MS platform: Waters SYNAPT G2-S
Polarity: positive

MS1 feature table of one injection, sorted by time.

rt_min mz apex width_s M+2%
14.56 405.1792 2.8e2 16 -
14.62 228.1709 6.1e2 32 -
14.62 171.0544 4.0e2 28 -
14.62 384.0629 3.9e2 60 -
14.62 325.2095 3.6e2 53 -
14.62 173.1298 3.5e2 72 -
14.70 307.0438 6.8e2 33 -
14.70 316.9781 6.3e2 238 -
14.70 158.9515 5.2e2 65 -
14.70 169.0983 3.1e2 25 -
14.76 371.3259 4.8e2 48 -
14.76 400.0366 4.1e2 48 -
14.76 689.2026 3.6e2 68 -
14.76 462.2902 3.2e2 93 -
14.76 149.0962 2.7e2 28 -
14.76 459.2773 2.7e2 28 -
14.82 155.9783 1.0e3 104 -
14.82 343.2953 7.0e2 124 -
14.82 195.0141 5.9e2 221 -
14.82 360.0263 4.0e2 173 -
14.82 546.2751 3.5e2 36 -
14.82 340.1972 3.3e2 56 -
14.82 208.1332 3.0e2 33 -
14.82 164.1282 2.6e2 104 -
14.82 199.9724 2.2e2 60 -
14.82 701.4067 2.2e2 60 -
14.82 164.0925 2.1e2 20 -
14.90 279.0113 7.4e2 65 -
14.90 224.1264 5.7e2 36 -
14.90 174.9720 4.8e2 101 -
14.90 356.9883 4.7e2 117 -
14.90 403.0704 2.9e2 32 -
14.90 264.1969 2.9e2 36 -
14.90 452.9791 2.5e2 32 -
14.96 383.0613 1.1e3 117 -
14.96 157.9618 7.6e2 28 -
14.96 327.0779 4.8e2 148 -
14.96 231.2507 3.5e2 109 -
14.96 136.0620 2.5e2 56 -
14.96 427.3887 2.4e2 48 -
